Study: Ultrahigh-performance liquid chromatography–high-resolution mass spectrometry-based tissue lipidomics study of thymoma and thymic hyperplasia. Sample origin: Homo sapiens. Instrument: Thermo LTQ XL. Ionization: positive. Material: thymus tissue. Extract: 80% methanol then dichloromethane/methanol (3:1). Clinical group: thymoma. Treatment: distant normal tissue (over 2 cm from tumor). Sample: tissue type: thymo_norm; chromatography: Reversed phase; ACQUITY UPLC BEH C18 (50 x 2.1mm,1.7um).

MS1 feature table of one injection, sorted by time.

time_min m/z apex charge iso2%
0.10 196.786 3.9e3 - -
0.16 132.137 3.0e3 - -
0.20 111.091 6.1e4 - -
0.28 374.361 5.4e3 - -
0.30 171.149 4.1e4 - -
0.30 117.138 3.5e4 - -
0.32 145.169 5.6e4 - -
0.32 121.122 4.7e4 - -
0.34 116.143 3.4e4 - -
0.34 388.392 3.4e3 1 -
0.40 104.070 2.2e4 - -
0.40 360.361 2.4e3 - -
0.43 388.340 3.2e3 - -
0.45 488.392 5.6e3 - -
0.45 338.341 5.0e3 - -
0.49 290.134 6.4e4 - -
0.49 300.155 5.8e4 - -
0.49 286.176 4.4e4 - -
0.49 609.333 4.1e4 - -
0.49 177.087 4.1e4 - -
0.49 274.140 3.9e4 - -
0.49 136.059 3.5e4 - -
0.49 315.165 2.0e4 - -
0.49 236.148 1.9e4 - -
0.49 288.155 1.7e4 - -
0.49 357.175 1.5e4 - -
0.50 310.112 5.6e4 - -
0.50 250.164 4.8e4 - -
0.50 161.092 4.1e4 - -
0.50 233.113 4.0e4 - -
0.50 189.123 3.8e4 - -
0.50 304.186 3.5e4 - -
0.50 203.102 2.7e4 - -
0.50 274.175 2.6e4 - -
0.50 260.160 2.4e4 - -
0.50 359.190 1.7e4 - -
0.50 219.097 1.6e4 - -
0.50 345.175 1.5e4 - -
0.50 300.191 1.5e4 - -
0.50 248.124 1.4e4 - -
